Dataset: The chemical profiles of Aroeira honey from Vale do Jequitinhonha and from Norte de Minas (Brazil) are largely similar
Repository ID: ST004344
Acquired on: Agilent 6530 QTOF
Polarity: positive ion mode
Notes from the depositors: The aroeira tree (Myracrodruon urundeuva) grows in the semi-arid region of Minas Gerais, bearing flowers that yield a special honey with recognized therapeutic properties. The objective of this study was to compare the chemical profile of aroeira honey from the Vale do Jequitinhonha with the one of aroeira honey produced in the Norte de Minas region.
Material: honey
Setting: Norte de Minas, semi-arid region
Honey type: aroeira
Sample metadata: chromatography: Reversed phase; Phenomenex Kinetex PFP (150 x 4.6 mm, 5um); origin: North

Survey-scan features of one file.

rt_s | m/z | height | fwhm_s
553 | 119.085 | 1.3e3 | 13
553 | 465.179 | 1.5e3 | 15
553 | 261.128 | 1.4e3 | 10
553 | 141.037 | 1.2e3 | 9
554 | 427.182 | 1.4e3 | 10
554 | 126.968 | 1.3e3 | 32
554 | 211.089 | 1.3e3 | 3
554 | 201.122 | 1.3e3 | 5
554 | 158.154 | 1.2e3 | 16
554 | 371.168 | 3.2e3 | 5
554 | 124.037 | 1.4e3 | 5
554 | 313.121 | 1.3e3 | 16
554 | 207.031 | 1.2e3 | 6
555 | 431.181 | 5.5e3 | 5
555 | 455.146 | 3.6e3 | 6
555 | 147.055 | 3.2e3 | 5
555 | 329.171 | 1.9e3 | 14
555 | 314.104 | 1.3e3 | 3
555 | 122.970 | 1.3e3 | 5
555 | 258.113 | 2.6e3 | 4
555 | 346.160 | 1.5e3 | 4
556 | 345.148 | 3.4e3 | 14
556 | 228.103 | 3.2e3 | 5
556 | 149.096 | 1.9e3 | 8
556 | 433.146 | 1.8e3 | 6
556 | 349.139 | 1.5e3 | 12
556 | 170.996 | 1.3e3 | 15
556 | 427.139 | 2.7e3 | 4
556 | 409.138 | 1.2e3 | 8
557 | 287.103 | 3.6e3 | 4
557 | 125.024 | 2.3e3 | 5
557 | 514.163 | 1.7e3 | 17
557 | 217.104 | 1.7e3 | 7
557 | 267.113 | 1.5e3 | 7
557 | 165.057 | 1.4e3 | 8
557 | 402.156 | 1.4e3 | 2
557 | 420.219 | 1.3e3 | 4
557 | 319.174 | 2.6e3 | 6
557 | 271.086 | 2.1e3 | 5
557 | 133.926 | 1.6e3 | 8
557 | 259.113 | 1.5e3 | 3
557 | 255.109 | 1.5e3 | 3
557 | 352.114 | 1.4e3 | 4
558 | 289.163 | 4.1e3 | 6
558 | 405.166 | 2.3e3 | 8
558 | 463.169 | 1.7e3 | 4
558 | 215.083 | 2.5e3 | 6
558 | 161.060 | 1.8e3 | 16
558 | 543.169 | 1.3e3 | 8
559 | 337.090 | 3.6e3 | 7
559 | 265.022 | 1.6e3 | 6
559 | 441.802 | 1.6e3 | 33
559 | 522.175 | 1.6e3 | 4
560 | 218.081 | 4.5e3 | 3
560 | 215.126 | 5.6e3 | 18
560 | 236.092 | 3.3e3 | 4
560 | 389.178 | 2.5e3 | 5
560 | 425.180 | 2.1e3 | 5
561 | 217.099 | 5.5e3 | 5
561 | 414.164 | 2.8e3 | 11
561 | 130.066 | 2.5e3 | 5
561 | 389.174 | 2.3e3 | 5
561 | 123.046 | 1.4e3 | 6
561 | 399.038 | 2.1e3 | 3
561 | 171.092 | 2.1e3 | 5
561 | 147.984 | 1.8e3 | 4
561 | 399.129 | 1.7e3 | 6
561 | 400.234 | 1.6e3 | 4
561 | 301.194 | 1.3e3 | 3
562 | 194.974 | 4.2e3 | 4
562 | 191.003 | 2.4e3 | 5
562 | 249.024 | 2.4e3 | 5
562 | 169.076 | 2.2e3 | 7
562 | 204.011 | 1.4e3 | 4
562 | 548.204 | 1.3e3 | 5
562 | 385.052 | 1.3e3 | 3
562 | 299.102 | 1.2e3 | 6
562 | 275.997 | 1.2e3 | 5
562 | 379.100 | 5.2e3 | 4
562 | 218.997 | 4.1e3 | 5
562 | 265.003 | 4.0e3 | 4
562 | 107.049 | 3.1e3 | 5
562 | 286.203 | 3.0e3 | 4
562 | 488.155 | 2.9e3 | 5
562 | 395.074 | 2.8e3 | 2
562 | 251.016 | 2.2e3 | 4
562 | 143.073 | 2.0e3 | 4
562 | 284.105 | 1.7e3 | 4
562 | 263.122 | 1.7e3 | 5
562 | 403.157 | 1.6e3 | 13
562 | 299.107 | 1.6e3 | 3
562 | 358.155 | 1.6e3 | 6
562 | 153.029 | 1.6e3 | 4
562 | 336.164 | 1.3e3 | 4
562 | 259.115 | 1.2e3 | 7
563 | 382.125 | 2.3e3 | 4
563 | 344.110 | 1.5e3 | 5
563 | 418.153 | 1.3e3 | 7
563 | 374.181 | 1.2e3 | 5
563 | 369.151 | 1.2e3 | 11
